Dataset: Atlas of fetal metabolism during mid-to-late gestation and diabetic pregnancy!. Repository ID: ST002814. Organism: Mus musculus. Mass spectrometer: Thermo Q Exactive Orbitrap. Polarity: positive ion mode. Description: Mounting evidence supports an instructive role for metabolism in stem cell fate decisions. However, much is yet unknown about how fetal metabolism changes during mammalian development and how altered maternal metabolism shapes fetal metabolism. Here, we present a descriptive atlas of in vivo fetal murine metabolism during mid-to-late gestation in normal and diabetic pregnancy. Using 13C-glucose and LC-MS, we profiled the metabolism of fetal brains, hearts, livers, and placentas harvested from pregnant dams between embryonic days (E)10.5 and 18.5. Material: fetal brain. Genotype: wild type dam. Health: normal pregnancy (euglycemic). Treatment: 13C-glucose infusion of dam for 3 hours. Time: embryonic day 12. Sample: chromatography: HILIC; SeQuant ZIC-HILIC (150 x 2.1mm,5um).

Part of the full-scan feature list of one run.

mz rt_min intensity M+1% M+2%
409.155 11.03 3.4e4 - -
344.048 11.03 2.7e4 - -
517.179 11.03 1.9e4 - -
404.023 11.03 1.0e4 - -
189.150 11.03 9.5e3 - -
190.156 11.03 9.3e3 - -
695.076 11.03 9.1e3 - -
183.138 11.03 6.5e3 - -
306.074 11.09 2.0e5 10 -
328.074 11.09 1.4e5 11 -
134.117 11.09 5.6e4 - -
539.161 11.09 2.6e4 - -
402.225 11.09 1.4e4 - -
298.186 11.09 1.4e4 - -
212.049 11.09 1.1e4 - -
717.050 11.09 8.0e3 - -
212.114 11.15 3.7e4 - -
175.144 11.15 2.2e4 - -
438.181 11.15 1.5e4 - -
328.056 11.15 1.2e4 - -
133.086 11.15 1.2e4 - -
344.183 11.20 8.5e4 15 -
155.079 11.20 6.2e4 - -
424.100 11.20 5.6e4 - -
134.094 11.20 2.9e4 - -
163.107 11.20 2.1e4 - -
177.060 11.20 1.8e4 - -
70.066 11.20 1.4e4 - -
177.086 11.20 9.9e3 - -
157.073 11.20 8.0e3 - -
466.111 11.26 2.6e4 - -
133.101 11.26 1.7e4 - -
469.121 11.26 1.5e4 - -
195.059 11.26 1.1e4 - -
81.045 11.26 7.5e3 - -
116.084 11.26 6.6e3 - -
133.091 11.32 2.2e4 - -
212.068 11.32 2.1e4 - -
267.004 11.32 1.6e4 - -
205.004 11.32 7.0e3 - -
274.175 11.32 6.5e3 - -
176.961 11.32 6.4e3 - -
235.164 11.38 1.6e4 - -
164.008 11.38 9.7e3 - -
100.112 11.44 1.3e5 - -
212.175 11.44 6.2e4 - -
185.128 11.44 3.0e4 - -
240.924 11.44 7.9e3 - -
369.248 11.49 1.1e5 19 -
603.022 11.56 5.5e4 29 19
358.028 11.56 3.5e4 - -
601.075 11.56 3.5e4 40 -
179.128 11.56 2.8e4 - -
422.034 11.56 2.4e4 - -
581.039 11.56 1.3e4 - -
104.072 11.56 8.7e3 - -
116.107 11.56 7.2e3 - -
598.066 11.61 2.2e5 27 19
357.248 11.61 1.2e5 17 -
405.008 11.61 4.3e4 - -
604.086 11.61 3.9e4 - -
212.015 11.61 3.0e4 - -
625.004 11.61 1.6e4 - -
603.082 11.61 1.5e4 - -
240.170 11.61 8.6e3 - -
218.149 11.61 8.0e3 - -
190.131 11.61 7.8e3 - -
200.172 11.61 6.7e3 - -
216.195 11.61 6.2e3 - -
643.940 11.67 1.9e4 - -
561.942 11.67 1.4e4 - -
529.013 11.67 1.4e4 - -
541.022 11.67 1.3e4 - -
499.078 11.67 1.1e4 - -
161.134 11.67 1.1e4 - -
305.250 11.67 7.2e3 - -
220.132 11.67 7.2e3 - -
150.026 11.67 6.6e3 - -
113.071 11.67 6.5e3 - -
196.117 11.67 6.0e3 - -
372.215 11.73 1.0e5 15 -
563.975 11.73 7.6e4 30 20
562.992 11.73 4.7e4 23 -
586.992 11.73 4.7e4 33 18
545.978 11.73 3.9e4 - -
212.117 11.73 3.4e4 - -
581.002 11.73 3.1e4 39 -
585.958 11.73 3.0e4 - -
212.053 11.73 2.9e4 - -
164.128 11.73 2.9e4 - -
212.074 11.73 2.6e4 - -
545.963 11.73 2.6e4 - -
527.006 11.73 2.1e4 - -
162.125 11.73 1.6e4 - -
567.960 11.73 1.1e4 - -
567.945 11.73 8.9e3 - -
254.160 11.73 8.9e3 - -
239.148 11.73 7.2e3 - -
232.117 11.73 7.0e3 - -
183.110 11.78 3.8e4 - -
243.157 11.78 3.3e4 - -
205.092 11.78 1.7e4 - -
161.150 11.78 1.5e4 - -
188.139 11.78 1.2e4 - -
665.923 11.78 1.1e4 - -
205.118 11.78 8.6e3 - -
810.134 11.78 8.4e3 - -
178.986 11.78 7.8e3 - -
163.075 11.78 7.2e3 - -
284.196 11.78 6.3e3 - -
140.021 11.78 6.1e3 - -
211.848 11.84 7.2e3 - -
118.091 11.84 6.7e3 - -
213.184 11.84 6.7e3 - -
607.939 11.84 5.3e3 - -
207.133 11.90 5.0e4 - -
220.924 11.90 1.3e4 - -
198.943 11.90 5.3e3 - -
218.983 11.96 1.9e4 - -
160.108 11.96 1.8e4 - -
487.211 11.96 1.7e4 - -
144.927 11.96 1.7e4 - -
274.056 11.96 1.6e4 - -
158.922 11.96 1.1e4 - -
244.033 11.96 9.6e3 - -
197.008 11.96 8.9e3 - -
219.982 11.96 8.7e3 - -
277.094 11.96 8.0e3 - -
212.033 11.96 8.0e3 - -
166.974 11.96 6.1e3 - -
325.159 12.02 1.2e5 14 -
142.948 12.02 7.6e4 - -
203.006 12.02 3.7e4 - -
164.930 12.02 3.3e4 - -
347.141 12.02 2.5e4 - -
186.944 12.02 1.9e4 - -
197.016 12.02 1.3e4 - -
203.955 12.02 1.3e4 - -
202.921 12.02 1.1e4 - -
239.931 12.02 9.0e3 - -
162.906 12.02 8.8e3 - -
262.906 12.02 7.7e3 - -
186.911 12.02 6.3e3 - -
205.004 12.02 5.6e3 - -
128.953 12.08 4.8e4 - -
122.006 12.08 3.5e4 - -
261.120 12.08 3.1e4 - -
203.150 12.08 2.9e4 - -
120.972 12.08 2.4e4 - -
223.954 12.08 1.9e4 - -
163.032 12.08 1.9e4 - -
217.949 12.08 1.8e4 - -
201.972 12.08 1.8e4 - -
168.946 12.08 1.6e4 - -
242.998 12.08 1.5e4 - -
162.929 12.08 1.1e4 - -
354.034 12.08 1.1e4 - -
222.920 12.08 1.1e4 - -
165.070 12.08 9.0e3 - -
226.936 12.08 7.8e3 - -
136.949 12.08 7.5e3 - -
193.094 12.14 3.7e4 - -
137.983 12.14 2.2e4 - -
256.058 12.14 1.9e4 - -
275.090 12.14 1.8e4 - -
291.067 12.14 1.0e4 - -
221.017 12.14 7.9e3 - -
260.009 12.14 7.0e3 - -
202.068 12.14 6.8e3 - -
297.959 12.14 6.5e3 - -
110.060 12.14 5.3e3 - -
209.068 12.19 1.7e4 - -
405.198 12.19 8.9e3 - -
143.048 12.19 8.6e3 - -
273.959 12.19 6.3e3 - -
250.050 12.31 1.0e5 - -
147.094 12.31 9.2e4 - -
209.074 12.31 6.6e4 - -
212.011 12.31 5.7e4 - -
84.081 12.31 5.5e4 - -
267.070 12.31 3.6e4 - -
231.068 12.31 3.2e4 - -
236.072 12.31 3.1e4 - -
249.066 12.31 2.9e4 - -
267.058 12.31 2.3e4 - -
266.078 12.31 2.2e4 - -
289.040 12.31 1.6e4 - -
225.051 12.31 1.3e4 - -
380.169 12.31 1.3e4 - -
216.066 12.31 1.1e4 - -
445.163 12.31 9.9e3 - -
536.163 12.31 8.2e3 - -
123.117 12.31 8.1e3 - -
191.076 12.36 2.2e5 - -
280.262 12.36 1.3e5 14 -
315.199 12.36 9.8e4 - -
146.165 12.36 9.6e4 9 -
251.134 12.36 6.7e4 13 -
299.304 12.36 6.3e4 13 -
337.181 12.36 6.2e4 - -
315.186 12.36 5.9e4 - -
185.068 12.36 5.7e4 - -
210.108 12.36 5.7e4 - -
147.088 12.36 5.1e4 - -
359.163 12.36 4.5e4 - -
235.080 12.36 4.4e4 - -
267.112 12.36 3.8e4 - -
337.169 12.36 3.6e4 - -
212.050 12.36 3.3e4 - -
289.052 12.36 3.3e4 - -
226.085 12.36 3.2e4 - -
423.181 12.36 3.2e4 - -
256.262 12.36 3.1e4 - -
296.257 12.36 2.6e4 - -
413.163 12.36 2.5e4 - -
331.164 12.36 2.4e4 - -
207.050 12.36 2.4e4 - -
207.091 12.36 2.2e4 - -
504.322 12.36 1.9e4 - -
112.076 12.36 1.7e4 - -
297.289 12.36 1.5e4 - -
363.045 12.36 1.2e4 - -
225.089 12.36 1.0e4 - -
153.091 12.36 1.0e4 - -
285.068 12.36 9.9e3 - -
202.143 12.36 8.7e3 - -
253.179 12.36 8.0e3 - -
132.076 12.42 1.6e5 - -
129.102 12.42 6.8e4 - -
212.177 12.42 6.8e4 - -
204.122 12.42 6.7e4 - -
192.159 12.42 4.0e4 - -
317.217 12.42 3.9e4 - -
162.112 12.42 3.7e4 - -
258.109 12.42 3.6e4 - -
340.188 12.42 3.4e4 - -
193.133 12.42 2.4e4 - -
399.143 12.42 2.4e4 - -
150.058 12.42 1.4e4 - -
260.171 12.42 1.4e4 - -
138.055 12.42 1.1e4 - -
154.990 12.42 9.2e3 - -
173.128 12.42 8.1e3 - -
212.090 12.48 2.4e5 - -
148.109 12.48 1.9e5 8 -
147.106 12.48 1.7e5 - -
147.119 12.48 1.5e5 - -
490.164 12.48 1.4e5 22 -
191.102 12.48 1.4e5 10 -
84.081 12.48 1.2e5 - -
147.117 12.48 1.1e5 - -
212.060 12.48 1.1e5 - -
212.127 12.48 1.0e5 9 -
147.122 12.48 4.3e4 - -
512.146 12.48 4.3e4 - -
322.135 12.48 2.1e4 - -
201.159 12.48 1.2e4 - -
74.024 12.48 9.3e3 - -
184.133 12.48 9.0e3 - -
354.283 12.48 8.7e3 - -
169.086 12.48 8.5e3 - -
353.206 12.48 8.3e3 - -
147.064 12.53 1.3e5 7 7
789.249 12.53 8.3e4 - -
147.105 12.53 7.9e4 - -
212.081 12.53 5.7e4 - -
286.055 12.53 5.3e4 - -
212.064 12.53 5.3e4 - -
687.108 12.53 4.7e4 - -
212.073 12.53 4.6e4 - -
147.124 12.53 4.3e4 - -
326.089 12.53 4.2e4 - -
258.060 12.53 4.0e4 - -
147.126 12.53 3.9e4 - -
322.060 12.53 3.6e4 - -
212.111 12.53 3.4e4 - -
216.631 12.53 3.1e4 - -
811.222 12.53 3.1e4 - -
490.149 12.53 3.0e4 51 -
147.096 12.53 2.9e4 - -
212.120 12.53 2.7e4 - -
204.134 12.53 2.6e4 - -
385.243 12.53 2.3e4 - -
833.206 12.53 1.9e4 - -
146.970 12.53 1.8e4 - -
432.254 12.53 1.7e4 - -
80.518 12.53 1.5e4 - -
186.123 12.53 1.4e4 - -
392.286 12.53 1.0e4 - -
194.079 12.53 9.6e3 - -
200.164 12.53 9.2e3 - -
113.060 12.53 8.7e3 - -
150.026 12.53 8.0e3 - -
360.031 12.58 2.1e5 15 -
660.170 12.58 1.9e5 31 13
425.138 12.58 1.7e5 17 -
339.102 12.58 1.3e5 - -
147.133 12.58 9.3e4 15 -
213.094 12.58 9.0e4 - -
276.070 12.58 8.8e4 - -
194.044 12.58 6.5e4 - -
492.181 12.58 6.0e4 21 -
212.054 12.58 5.8e4 - -
533.163 12.58 5.3e4 - -
353.118 12.58 4.7e4 - -
679.267 12.58 4.1e4 - -
681.097 12.58 3.8e4 - -
571.118 12.58 3.5e4 - -
986.192 12.58 3.2e4 - -
621.442 12.58 2.7e4 - -
506.127 12.58 2.6e4 - -
254.169 12.58 2.6e4 - -
492.139 12.58 2.2e4 - -
348.071 12.58 1.9e4 - -
710.076 12.58 1.8e4 - -
367.133 12.58 1.8e4 - -
423.030 12.58 1.5e4 - -
236.112 12.58 1.4e4 - -
164.091 12.58 1.3e4 - -
439.209 12.58 1.3e4 - -
114.055 12.58 1.2e4 - -
166.049 12.58 1.0e4 - -
251.159 12.63 2.0e5 29 20
212.105 12.63 1.1e5 - -
366.039 12.63 9.9e4 14 -
257.179 12.63 6.8e4 - -
385.071 12.63 6.5e4 26 -
174.123 12.63 5.9e4 - -
382.199 12.63 3.7e4 - -
401.049 12.63 3.3e4 - -
342.201 12.63 1.9e4 - -
321.923 12.63 1.6e4 - -
158.096 12.63 1.2e4 - -
211.169 12.63 1.1e4 - -
200.128 12.63 1.1e4 - -
442.021 12.63 1.1e4 - -
264.158 12.63 9.6e3 - -
421.321 12.63 8.7e3 - -
216.123 12.63 8.4e3 - -
577.126 12.63 6.4e3 - -
147.066 12.69 9.0e4 - -
212.131 12.69 7.4e4 - -
212.014 12.69 6.5e4 - -
212.139 12.69 3.2e4 - -
243.137 12.69 2.2e4 - -
384.219 12.69 1.1e4 - -
157.085 12.69 9.6e3 - -
407.053 12.74 2.6e4 - -
388.021 12.74 2.5e4 - -
709.788 12.74 1.4e4 - -
464.016 12.74 1.3e4 - -
370.232 12.74 1.2e4 - -
464.002 12.74 1.1e4 - -
429.035 12.74 1.0e4 - -
300.193 12.74 9.8e3 - -
191.127 12.74 9.6e3 - -
134.081 12.74 8.1e3 - -
447.345 12.74 7.9e3 - -
212.077 12.80 2.4e4 - -
231.068 12.80 2.3e4 - -
249.066 12.80 2.1e4 - -
229.154 12.80 1.9e4 - -
382.013 12.80 1.7e4 - -
82.014 12.80 8.9e3 - -
183.137 12.85 9.1e3 - -
240.170 12.85 7.7e3 - -
175.055 12.91 1.0e5 9 -
175.098 12.91 3.8e4 - -
70.065 12.91 3.5e4 - -
128.070 12.91 1.6e4 - -
175.303 12.91 1.6e4 - -
198.123 12.91 1.4e4 - -
74.023 12.91 1.2e4 - -
187.096 12.91 1.0e4 - -
200.172 12.91 7.7e3 - -
175.110 12.96 2.0e5 - -
175.144 12.96 1.4e5 7 -
175.180 12.96 1.4e5 - -
175.086 12.96 4.4e4 - -
175.131 12.96 4.2e4 - -
212.009 12.96 3.2e4 - -
130.097 12.96 2.2e4 - -
197.153 12.96 9.8e3 - -
298.273 12.96 9.5e3 - -
117.074 12.96 7.8e3 - -
158.092 13.02 1.4e5 8 -
219.082 13.02 1.2e5 8 -
219.108 13.02 5.4e4 - -
237.080 13.02 4.0e4 - -
349.229 13.02 3.9e4 - -
295.077 13.02 3.3e4 - -
371.211 13.02 2.9e4 - -
254.091 13.02 2.8e4 - -
179.090 13.02 1.8e4 - -
408.187 13.02 1.7e4 - -
277.072 13.02 1.6e4 - -
235.056 13.02 1.5e4 - -
253.095 13.02 1.3e4 - -
317.046 13.02 1.3e4 - -
157.108 13.02 1.2e4 - -
